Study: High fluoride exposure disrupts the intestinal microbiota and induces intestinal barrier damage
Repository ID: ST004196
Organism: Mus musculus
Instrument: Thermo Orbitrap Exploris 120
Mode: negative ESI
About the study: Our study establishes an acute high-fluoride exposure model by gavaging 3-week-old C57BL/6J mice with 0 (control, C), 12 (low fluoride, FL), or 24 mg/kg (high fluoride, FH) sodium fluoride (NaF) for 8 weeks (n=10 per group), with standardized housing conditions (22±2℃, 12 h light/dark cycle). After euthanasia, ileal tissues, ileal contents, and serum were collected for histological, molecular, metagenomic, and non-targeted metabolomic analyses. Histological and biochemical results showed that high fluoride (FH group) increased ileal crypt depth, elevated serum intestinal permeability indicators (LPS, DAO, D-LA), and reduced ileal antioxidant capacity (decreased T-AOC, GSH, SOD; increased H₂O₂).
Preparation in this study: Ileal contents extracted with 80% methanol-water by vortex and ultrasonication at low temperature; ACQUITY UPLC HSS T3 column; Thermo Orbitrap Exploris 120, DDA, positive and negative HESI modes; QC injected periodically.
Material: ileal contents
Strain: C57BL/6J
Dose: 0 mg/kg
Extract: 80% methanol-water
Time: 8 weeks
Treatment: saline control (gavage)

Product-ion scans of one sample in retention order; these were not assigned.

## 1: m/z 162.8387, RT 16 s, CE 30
> 59.0137 | 2
> 74.0330 | 1
> 91.0554 | 1
> 119.0502 | 2
> 162.8388 | 100

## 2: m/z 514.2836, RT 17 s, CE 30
> 180.9004 | 1
> 514.2830 | 100

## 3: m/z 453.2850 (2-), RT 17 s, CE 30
> 105.3682 | 3
> 145.9297 | 4
> 156.3005 | 3
> 217.8607 | 19
> 263.8658 | 15
> 307.8573 | 4
> 319.8016 | 4
> 407.2794 | 100
> 407.3491 | 5
> 408.2822 | 3
> 448.3374 | 3

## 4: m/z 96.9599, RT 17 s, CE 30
> 78.9588 | 17
> 96.9601 | 100

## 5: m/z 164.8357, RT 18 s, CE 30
> 119.0499 | 4
> 128.9898 | 3
> 147.0445 | 15
> 164.8359 | 100

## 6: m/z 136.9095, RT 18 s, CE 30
> 90.9043 | 4
> 92.9199 | 100
> 93.0344 | 21
> 134.9187 | 2
> 136.9104 | 4

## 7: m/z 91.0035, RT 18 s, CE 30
> 44.9981 | 100

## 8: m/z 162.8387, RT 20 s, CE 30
> 44.9981 | 1
> 59.0137 | 2
> 73.0295 | 2
> 74.0330 | 1
> 91.0550 | 3
> 119.0502 | 2
> 127.8693 | 1
> 133.9571 | 1
> 162.8388 | 100

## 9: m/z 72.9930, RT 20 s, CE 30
> 44.9982 | 15
> 72.9930 | 100

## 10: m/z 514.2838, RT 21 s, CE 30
> 54.9521 | 2
> 61.8959 | 1
> 76.0926 | 2
> 208.7928 | 2
> 326.9258 | 2
> 398.2174 | 2
> 424.4574 | 2
> 449.3171 | 2
> 514.2829 | 100

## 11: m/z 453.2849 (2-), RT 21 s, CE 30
> 99.6228 | 3
> 127.5820 | 3
> 145.9306 | 4
> 217.8603 | 15
> 253.9299 | 3
> 263.8671 | 11
> 407.2792 | 100
> 415.0297 | 3
> 524.1709 | 3

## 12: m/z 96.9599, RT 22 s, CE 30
> 78.9590 | 23
> 96.9601 | 100

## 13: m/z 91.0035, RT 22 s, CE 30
> 44.9981 | 100

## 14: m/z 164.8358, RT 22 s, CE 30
> 45.0440 | 3
> 120.0464 | 3
> 136.9322 | 4
> 147.0450 | 12
> 164.8358 | 100

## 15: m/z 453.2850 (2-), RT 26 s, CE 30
> 95.6014 | 3
> 131.4417 | 3
> 134.7345 | 5
> 145.9305 | 7
> 217.8594 | 22
> 218.8198 | 3
> 235.8709 | 4
> 263.8662 | 12
> 321.9476 | 3
> 369.0795 | 3
> 407.2791 | 100
> 465.0556 | 3
> 904.9244 | 3

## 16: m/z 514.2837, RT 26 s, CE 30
> 57.1434 | 3
> 78.2653 | 2
> 85.1727 | 2
> 88.5193 | 2
> 361.7508 | 2
> 514.2830 | 100

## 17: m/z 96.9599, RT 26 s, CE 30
> 69.0346 | 1
> 78.9589 | 21
> 96.9601 | 100

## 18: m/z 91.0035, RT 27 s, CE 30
> 44.9981 | 100

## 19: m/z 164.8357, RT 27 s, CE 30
> 119.0503 | 3
> 136.9314 | 3
> 147.0451 | 12
> 164.8358 | 100

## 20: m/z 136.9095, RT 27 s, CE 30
> 40.9276 | 3
> 90.9046 | 3
> 92.9199 | 100
> 93.0345 | 26
> 136.9108 | 5

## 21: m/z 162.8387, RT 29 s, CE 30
> 44.9981 | 1
> 59.0137 | 2
> 73.0293 | 1
> 74.0326 | 1
> 74.9538 | 1
> 85.0293 | 1
> 89.0242 | 1
> 91.0551 | 2
> 119.0501 | 2
> 127.8706 | 1
> 162.8387 | 100

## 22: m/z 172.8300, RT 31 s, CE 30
> 111.0811 | 6
> 128.8779 | 28
> 149.1710 | 1
> 172.8304 | 100

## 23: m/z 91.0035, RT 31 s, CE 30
> 44.9981 | 100

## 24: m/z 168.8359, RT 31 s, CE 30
> 122.8937 | 2
> 124.8855 | 3
> 128.0420 | 1
> 168.8359 | 100

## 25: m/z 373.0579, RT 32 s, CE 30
> 114.9885 | 11
> 130.9833 | 16
> 145.0981 | 2
> 158.9782 | 100
> 231.0827 | 9
> 259.0422 | 1
> 259.0780 | 49
> 310.1348 | 1
> 356.1017 | 1

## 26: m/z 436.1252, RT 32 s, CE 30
> 145.9307 | 16
> 146.9389 | 10
> 154.0602 | 5
> 179.2138 | 3
> 184.9310 | 3
> 193.8694 | 3
> 200.0248 | 11
> 202.0404 | 12
> 222.0368 | 100
> 222.0632 | 7
> 223.0387 | 5
> 246.0301 | 84
> 322.1361 | 87

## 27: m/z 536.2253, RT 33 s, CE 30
> 66.9019 | 7
> 145.0981 | 8
> 154.0611 | 8
> 200.0238 | 9
> 202.0421 | 9
> 209.9960 | 23
> 222.0370 | 27
> 246.0298 | 75
> 253.9869 | 15
> 322.1361 | 100
> 323.1378 | 9
> 346.1305 | 25

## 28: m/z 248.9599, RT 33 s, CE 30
> 112.9853 | 100

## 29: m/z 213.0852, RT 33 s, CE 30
> 145.0979 | 100
> 146.1016 | 1
> 213.0854 | 1

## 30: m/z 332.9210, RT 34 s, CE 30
> 112.9854 | 100
> 180.9727 | 3
